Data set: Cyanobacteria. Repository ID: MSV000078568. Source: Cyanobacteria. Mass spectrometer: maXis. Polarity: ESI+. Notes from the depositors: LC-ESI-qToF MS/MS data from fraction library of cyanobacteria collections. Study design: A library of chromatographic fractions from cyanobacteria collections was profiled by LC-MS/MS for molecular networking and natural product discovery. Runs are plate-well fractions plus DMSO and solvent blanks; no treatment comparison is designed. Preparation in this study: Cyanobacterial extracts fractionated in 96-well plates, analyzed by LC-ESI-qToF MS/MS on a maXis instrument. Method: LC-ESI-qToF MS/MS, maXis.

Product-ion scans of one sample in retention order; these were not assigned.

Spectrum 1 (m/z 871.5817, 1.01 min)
(593.419 1.00), (592.412 0.48), (594.423 0.39), (533.384 0.33), (227.006 0.18), (595.427 0.16), (534.391 0.08), (575.407 0.06), (363.015 0.04), (431.019 0.04), (459.329 0.04), (520.374 0.04), (535.386 0.04), (567.021 0.03), (868.040 0.03), (565.413 0.03), (597.460 0.03), (532.370 0.03)

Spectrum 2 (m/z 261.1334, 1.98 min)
(179.965 1.00), (259.077 0.73), (167.011 0.69), (133.098 0.66), (148.937 0.66), (193.992 0.63), (217.175 0.61), (143.027 0.58), (184.031 0.57), (184.938 0.56), (232.140 0.53), (244.938 0.53), (134.953 0.52), (136.972 0.48), (201.953 0.48), (212.212 0.47), (245.054 0.45), (180.941 0.44)

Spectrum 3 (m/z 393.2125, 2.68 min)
(390.250 1.00), (309.271 0.90), (341.133 0.87), (123.076 0.85), (333.145 0.85), (372.027 0.85), (391.367 0.85), (239.111 0.82), (273.099 0.82), (128.949 0.80), (312.886 0.77), (161.094 0.75), (227.103 0.75), (361.175 0.75), (391.167 0.75), (252.819 0.73), (253.076 0.73), (350.173 0.73)

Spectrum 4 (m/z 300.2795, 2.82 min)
(300.277 1.00), (219.096 0.12), (220.100 0.11), (140.142 0.07), (240.982 0.05), (220.928 0.04), (257.247 0.04), (210.086 0.03), (221.103 0.03), (219.136 0.03), (282.031 0.03), (105.032 0.02), (224.096 0.02), (248.098 0.02), (275.260 0.02), (195.094 0.02), (298.733 0.02), (175.046 0.02)

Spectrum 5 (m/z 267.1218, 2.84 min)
(267.119 1.00), (209.075 0.12), (265.140 0.09), (193.083 0.04), (249.110 0.03), (251.128 0.03), (208.140 0.03), (149.055 0.03), (205.114 0.03), (207.137 0.03), (175.104 0.02), (265.105 0.02), (207.099 0.02), (170.003 0.02), (233.113 0.02), (127.114 0.02), (205.193 0.02), (265.069 0.02)

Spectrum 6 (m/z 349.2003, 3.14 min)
(349.195 1.00), (347.180 0.36), (331.188 0.12), (313.175 0.08), (262.151 0.07), (110.103 0.07), (197.088 0.07), (190.092 0.07), (315.194 0.06), (329.170 0.06), (308.117 0.05), (95.085 0.05), (303.193 0.05), (205.088 0.05), (133.066 0.05), (123.081 0.05), (195.094 0.05), (225.113 0.05)

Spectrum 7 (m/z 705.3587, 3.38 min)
(365.192 1.00), (366.194 0.21), (207.098 0.20), (261.142 0.14), (363.144 0.08), (319.151 0.07), (205.077 0.06), (363.170 0.06), (345.126 0.05), (208.099 0.04), (211.062 0.03), (278.143 0.03), (317.102 0.03), (701.399 0.03), (195.098 0.03), (364.139 0.03), (387.190 0.03), (223.060 0.03)

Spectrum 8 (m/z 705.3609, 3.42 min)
(365.191 1.00), (366.195 0.23), (319.152 0.17), (207.099 0.15), (211.062 0.11), (331.184 0.09), (363.140 0.09), (208.099 0.09), (209.043 0.06), (301.136 0.06), (363.175 0.06), (245.151 0.05), (195.104 0.05), (229.073 0.05), (237.082 0.05), (297.125 0.05), (201.083 0.05), (279.117 0.05)

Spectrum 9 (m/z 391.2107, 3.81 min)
(191.065 1.00), (235.128 0.70), (391.209 0.34), (263.085 0.34), (149.019 0.30), (355.185 0.24), (247.125 0.24), (289.176 0.22), (205.081 0.20), (166.056 0.20), (135.076 0.19), (389.167 0.18), (359.219 0.17), (245.073 0.17), (192.072 0.17), (246.117 0.16), (151.070 0.15), (179.065 0.15)

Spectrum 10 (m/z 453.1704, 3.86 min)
(453.165 1.00), (247.914 0.10), (451.100 0.10), (265.047 0.10), (374.124 0.10), (355.107 0.10), (436.191 0.10), (412.879 0.09), (451.128 0.09), (374.159 0.09), (165.066 0.09), (316.875 0.09), (327.225 0.09), (145.103 0.09), (251.035 0.09), (397.178 0.08), (413.168 0.08), (241.203 0.08)

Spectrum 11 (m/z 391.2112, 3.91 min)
(235.129 1.00), (191.066 0.62), (289.177 0.43), (303.117 0.29), (245.110 0.20), (389.153 0.19), (287.162 0.18), (347.183 0.16), (357.201 0.15), (288.169 0.15), (151.036 0.15), (391.208 0.15), (205.083 0.14), (190.054 0.14), (150.062 0.14), (190.106 0.13), (135.078 0.13), (191.142 0.12)

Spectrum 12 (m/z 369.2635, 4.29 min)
(369.260 1.00), (295.185 0.42), (351.251 0.15), (288.917 0.12), (309.138 0.11), (220.151 0.09), (259.208 0.09), (292.143 0.09), (183.105 0.08), (294.246 0.08), (113.019 0.08), (331.136 0.08), (367.285 0.08), (249.105 0.08), (291.125 0.08), (95.045 0.08), (267.157 0.08), (253.092 0.08)
